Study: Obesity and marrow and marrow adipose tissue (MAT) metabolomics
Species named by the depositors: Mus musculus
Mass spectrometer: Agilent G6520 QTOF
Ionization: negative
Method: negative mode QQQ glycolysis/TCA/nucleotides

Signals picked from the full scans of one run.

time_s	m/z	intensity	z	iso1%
16	134.896	6.7e3	1	15
16	194.908	5.5e3	-	-
16	272.886	3.0e3	-	-
28	268.904	1.5e3	-	-
52	330.923	2.1e3	-	-
53	487.284	1.7e3	-	-
53	289.912	1.4e3	-	-
61	285.100	1.3e3	-	-
63	327.019	1.8e3	-	-
73	330.976	1.5e3	-	-
74	329.096	1.4e3	-	-
78	621.324	3.2e4	1	39
79	585.347	3.8e4	1	37
79	583.333	1.8e3	1	42
96	263.058	1.5e3	-	-
99	285.105	1.7e3	-	-
110	272.887	1.3e3	-	-
112	285.102	1.7e3	-	-
113	330.977	1.9e3	-	-
114	290.908	1.4e3	-	-
116	347.091	1.4e3	1	31
119	256.239	2.0e3	-	-
120	289.912	1.4e3	-	-
123	327.022	2.2e3	-	-
124	374.225	1.4e4	1	21
127	487.308	1.5e4	1	30
128	600.393	3.1e3	1	40
129	177.044	1.3e3	-	-
141	250.983	1.5e3	-	-
142	487.285	1.6e3	-	-
144	341.035	1.4e3	-	-
146	325.186	1.5e3	-	-
147	250.045	1.3e3	-	-
148	265.150	1.6e3	-	-
148	263.059	1.5e3	-	-
150	311.172	1.4e3	1	28
153	263.056	1.5e3	-	-
155	288.070	1.4e3	-	-
155	281.251	1.4e3	-	-
158	227.203	1.3e3	-	-
160	329.096	1.6e3	-	-
162	283.267	1.8e4	1	20
167	268.904	1.9e3	-	-
168	269.250	1.5e3	-	-
169	168.991	9.0e3	-	-
169	177.043	1.3e3	-	-
171	256.239	3.1e3	-	-
179	241.220	1.6e3	-	-
179	329.094	1.4e3	-	-
181	330.978	1.4e3	-	-
184	227.204	2.7e3	1	21
184	303.236	1.9e3	-	-
186	299.205	3.5e3	1	25
192	341.036	1.3e3	-	-
193	330.977	1.4e3	-	-
194	366.890	1.9e3	-	-
196	212.932	1.3e3	-	-
197	263.059	1.5e3	-	-
199	250.041	1.4e3	-	-
223	285.103	1.7e3	-	-
229	119.020	1.6e3	-	-
231	249.036	1.2e4	-	-
231	356.998	1.6e3	1	28
231	329.096	1.6e3	-	-
232	177.043	1.3e3	-	-
233	249.032	1.3e4	-	-
240	193.056	1.4e3	-	-
242	250.043	1.4e3	-	-
249	330.976	1.3e3	-	-
250	263.058	1.7e3	-	-
259	249.032	1.3e4	-	-
263	330.980	1.3e3	-	-
264	288.070	1.5e3	-	-
264	311.911	1.3e3	-	-
265	250.043	1.4e3	-	-
274	263.059	1.5e3	-	-
275	347.091	1.5e3	1	34
278	341.036	1.5e3	-	-
279	250.983	1.4e3	-	-
283	285.102	1.9e3	-	-
288	290.910	1.4e3	-	-
289	250.981	1.3e3	-	-
291	327.021	2.3e3	-	-
300	297.031	1.5e3	-	-
311	327.019	2.0e3	-	-
320	171.140	1.4e3	-	-
324	250.042	1.4e3	-	-
330	263.056	1.5e3	-	-
335	208.073	1.9e3	-	-
340	330.978	1.4e3	-	-
351	366.890	1.7e3	-	-
351	329.097	1.4e3	-	-
353	263.059	1.4e3	-	-
356	250.983	1.6e3	-	-
364	330.976	1.3e3	-	-
373	285.103	1.8e3	-	-
374	250.043	1.5e3	-	-
379	119.021	1.6e3	-	-
382	330.977	1.4e3	-	-
393	249.036	1.2e4	-	-
397	250.041	1.3e3	-	-
404	193.056	1.4e3	-	-
411	250.985	1.4e3	-	-
415	311.912	1.4e3	-	-
418	250.981	1.3e3	-	-
423	276.053	1.6e3	-	-
428	276.057	1.4e3	-	-
444	250.982	1.6e3	-	-
452	276.052	1.7e3	-	-
452	347.091	1.4e3	-	-
453	268.904	1.5e3	-	-
455	128.035	1.4e3	-	-
462	311.172	1.3e3	-	-
468	119.021	1.6e3	-	-
478	136.893	1.6e3	-	-
484	250.042	1.5e3	-	-
485	330.979	1.3e3	-	-
493	356.998	1.5e3	-	-
496	134.895	3.6e3	-	-
497	285.103	1.7e3	-	-
499	194.908	2.1e3	-	-
506	193.056	1.5e3	-	-
507	347.090	1.7e3	-	-
509	276.052	1.8e3	-	-
513	330.976	1.5e3	-	-
515	289.914	1.5e3	-	-
519	209.067	1.3e3	-	-
521	285.103	1.7e3	-	-
523	331.101	1.4e3	-	-
533	288.070	1.6e3	-	-
533	263.058	1.6e3	-	-
535	253.019	1.4e3	-	-
552	268.904	1.6e3	-	-
557	380.979	1.3e3	-	-
558	257.929	1.3e3	-	-
560	250.044	1.6e3	-	-
561	304.066	1.5e3	-	-
564	289.912	1.5e3	-	-
566	389.125	1.4e3	-	-
566	297.031	1.3e3	-	-
568	489.279	1.3e3	-	-
572	304.065	1.5e3	-	-
572	326.025	1.4e3	-	-
575	250.983	1.6e3	-	-
576	263.059	1.5e3	-	-
578	317.095	1.3e3	-	-
586	250.046	1.4e3	-	-
586	489.282	1.4e3	-	-
586	281.251	1.4e3	-	-
589	317.099	1.3e3	-	-
594	489.276	1.3e3	-	-
595	290.910	1.3e3	-	-
598	503.277	1.6e3	-	-
598	330.979	1.6e3	-	-
598	241.220	1.3e3	-	-
602	250.048	1.4e3	-	-
603	472.249	1.4e3	-	-
608	341.036	1.6e3	-	-
610	489.282	1.4e3	-	-
614	330.922	1.6e3	-	-
615	331.105	2.1e3	-	-
615	268.903	1.4e3	-	-
618	317.095	1.4e3	-	-
621	346.095	1.3e3	-	-
629	119.021	1.4e3	-	-
631	263.058	1.4e3	-	-
631	502.257	1.3e3	-	-
631	488.273	1.3e3	-	-
632	317.099	1.4e3	-	-
635	347.091	2.5e3	-	-
639	389.123	1.7e3	-	-
640	316.066	2.2e3	-	-
640	341.035	1.6e3	-	-
641	390.132	1.5e3	-	-
642	274.055	5.2e3	-	-
649	331.108	1.9e3	-	-
650	288.070	2.0e3	-	-
656	276.053	2.2e3	-	-
656	389.128	1.9e3	-	-
656	403.001	1.3e3	-	-
659	341.035	1.6e3	-	-
660	515.284	1.5e3	-	-
660	502.260	1.3e3	-	-
662	250.042	1.4e3	-	-
669	329.096	2.2e3	-	-
670	304.066	1.7e3	-	-
673	345.093	5.8e3	-	-
674	390.132	1.6e3	-	-
676	330.978	1.3e3	-	-
677	330.923	2.2e3	-	-
680	486.255	1.7e3	-	-
683	488.274	1.9e3	-	-
684	529.291	1.8e3	-	-
685	326.025	1.7e3	-	-
686	367.067	1.4e3	-	-
687	326.026	1.7e3	-	-
687	317.098	1.4e3	-	-
688	389.125	1.8e3	-	-
689	250.983	2.5e3	-	-
690	327.021	3.8e3	-	-
690	250.047	1.5e3	-	-
692	513.296	1.6e3	-	-
693	290.908	1.3e3	-	-
694	431.181	1.3e3	-	-
697	317.096	1.8e3	-	-
698	488.272	1.5e3	-	-
700	517.277	1.4e3	-	-
707	331.105	2.2e3	-	-
710	517.282	1.5e3	-	-
717	330.923	2.0e3	-	-
718	515.284	2.0e3	-	-
720	472.250	1.7e3	-	-
722	136.892	1.3e3	-	-
723	501.266	1.8e3	-	-
730	517.275	1.5e3	-	-
739	330.927	1.8e3	-	-
739	212.932	1.6e3	-	-
744	515.286	1.9e3	-	-
745	488.279	1.9e3	-	-
746	330.923	1.8e3	-	-
746	341.036	1.6e3	-	-
748	195.813	4.2e3	-	-
749	529.294	2.2e3	-	-
758	288.068	1.3e3	-	-
759	329.096	1.9e3	-	-
759	341.034	1.3e3	-	-
760	311.911	1.4e3	-	-
761	326.024	1.4e3	-	-
773	331.107	1.9e3	-	-
774	317.097	1.7e3	-	-
779	177.043	1.3e3	-	-
780	531.292	1.5e3	-	-
781	502.258	1.5e3	-	-
781	663.353	1.3e3	-	-
786	527.281	1.3e3	-	-
787	488.279	2.2e3	-	-
790	463.272	1.7e3	-	-
793	502.262	1.5e3	-	-
797	517.280	1.8e3	-	-
799	255.826	1.5e3	-	-
800	490.278	1.3e3	-	-
803	119.019	1.4e3	-	-
807	331.107	2.1e3	-	-
812	253.020	1.3e3	-	-
813	330.979	1.3e3	-	-
814	317.099	1.5e3	-	-
817	327.020	3.7e3	-	-
817	330.924	1.8e3	-	-
818	531.291	1.3e3	-	-
824	256.237	1.4e3	-	-
825	132.870	1.4e3	-	-
826	531.296	1.4e3	-	-
828	517.280	1.9e3	-	-
829	326.025	1.8e3	-	-
830	253.014	1.3e3	-	-
832	502.263	1.6e3	-	-
833	276.052	1.6e3	-	-
833	194.909	1.4e3	-	-
836	174.956	4.4e3	-	-
838	249.977	4.0e3	-	-
838	212.931	1.8e3	-	-
841	256.239	1.8e3	-	-
841	341.035	1.7e3	-	-
845	288.072	1.3e3	-	-
847	255.823	2.0e3	-	-
848	290.909	2.1e3	-	-
852	515.282	2.0e3	-	-
853	330.922	1.8e3	-	-
857	253.020	1.4e3	-	-
864	517.283	1.7e3	-	-
864	317.097	1.6e3	-	-
864	446.236	1.3e3	-	-
865	257.928	1.5e3	-	-
866	531.299	1.5e3	-	-
867	199.807	2.7e3	-	-
868	389.124	1.7e3	-	-
869	253.021	1.3e3	-	-
870	248.048	1.7e3	-	-
870	348.878	1.4e3	-	-
872	304.065	1.4e3	-	-
876	403.002	1.3e3	-	-
879	530.309	1.4e3	-	-
881	326.024	1.7e3	-	-
882	462.267	1.5e3	-	-
888	119.018	1.6e3	-	-
889	531.297	1.5e3	-	-
890	388.136	2.6e3	-	-
890	212.932	2.1e3	-	-
890	486.256	2.1e3	-	-
890	164.838	1.8e3	-	-
891	248.047	1.9e3	-	-
892	250.983	2.2e3	-	-
893	314.909	1.9e3	-	-
895	390.130	1.3e3	-	-
896	134.891	2.5e3	-	-
897	346.879	2.0e3	-	-
900	517.281	1.9e3	-	-
900	504.288	1.4e3	-	-
900	474.254	1.3e3	-	-
903	250.985	2.0e3	-	-
907	335.907	1.4e3	-	-
909	329.095	1.6e3	-	-
910	403.000	1.6e3	-	-
915	134.890	2.3e3	-	-
916	517.280	1.7e3	-	-
918	297.825	1.5e3	-	-
918	474.245	1.4e3	-	-
919	473.267	1.3e3	-	-
920	197.810	5.0e3	-	-
920	134.894	2.1e3	-	-
922	119.018	1.5e3	-	-
924	160.844	5.4e3	-	-
924	290.910	1.9e3	-	-
925	474.253	1.3e3	-	-
926	134.892	2.3e3	-	-
934	472.253	2.3e3	-	-
936	348.877	1.4e3	-	-
936	256.237	1.3e3	-	-
937	257.929	1.4e3	-	-
938	531.299	1.8e3	-	-
938	446.240	1.5e3	-	-
938	447.273	1.3e3	-	-
940	501.268	2.5e3	-	-
940	331.105	1.8e3	-	-
941	517.284	1.9e3	-	-
941	419.217	1.3e3	-	-
942	221.845	1.5e3	-	-
943	460.241	1.5e3	-	-
943	445.239	1.4e3	-	-
944	663.349	1.5e3	-	-
944	198.956	1.4e3	-	-
945	255.825	3.5e3	-	-
946	502.262	1.8e3	-	-
947	390.133	1.3e3	-	-
951	473.265	1.4e3	-	-
954	309.105	4.4e3	-	-
955	253.018	1.4e3	-	-
956	219.847	2.0e3	-	-
957	304.066	1.7e3	-	-
957	335.907	1.5e3	-	-
958	134.894	2.3e3	-	-
958	212.934	1.4e3	-	-
960	337.902	1.4e3	-	-
961	325.175	1.4e3	-	-
963	257.928	1.4e3	-	-
965	389.127	1.6e3	-	-
966	499.280	1.3e3	-	-
967	517.282	1.9e3	-	-
968	370.872	1.5e3	-	-
968	447.275	1.4e3	-	-
970	504.290	1.8e3	-	-
972	311.910	1.9e3	-	-
973	238.981	2.1e3	-	-
973	471.262	1.4e3	-	-
973	325.172	1.3e3	-	-
974	130.994	1.5e3	-	-
975	256.239	1.6e3	-	-
976	366.890	3.0e3	-	-
976	211.934	1.8e3	-	-
978	462.271	2.0e3	-	-
979	162.841	4.6e3	-	-
979	297.825	1.8e3	-	-
979	212.932	1.5e3	-	-
980	473.267	1.5e3	-	-
980	253.016	1.4e3	-	-
981	119.019	1.6e3	-	-
981	491.273	1.3e3	-	-
981	198.957	1.4e3	-	-
982	502.266	1.9e3	-	-
982	248.046	1.6e3	-	-
984	276.053	1.5e3	-	-
984	299.823	1.4e3	-	-
984	348.879	1.3e3	-	-
985	299.822	1.3e3	-	-
986	290.909	1.6e3	-	-
991	446.242	1.7e3	-	-
993	445.239	1.4e3	-	-
994	330.923	2.1e3	-	-
994	191.055	1.6e3	-	-
998	331.110	1.8e3	-	-
999	315.044	2.8e3	-	-
999	449.294	1.5e3	-	-
1000	585.345	2.0e3	-	-
1000	531.301	1.5e3	-	-
1001	621.323	1.6e3	1	39
1003	261.062	1.6e3	-	-
1004	268.904	2.4e3	-	-
1005	188.984	3.2e3	-	-
1005	304.066	1.4e3	-	-
1007	329.033	5.6e3	-	-
1008	291.089	3.5e3	1	21
1008	329.095	2.0e3	-	-
1008	205.073	1.7e3	-	-
1009	499.283	1.3e3	-	-
1010	331.105	1.7e3	-	-
1011	531.300	1.4e3	-	-
1012	504.292	1.6e3	-	-
1012	191.022	1.3e3	-	-
1012	253.019	1.3e3	-	-
1015	344.009	1.8e3	-	-
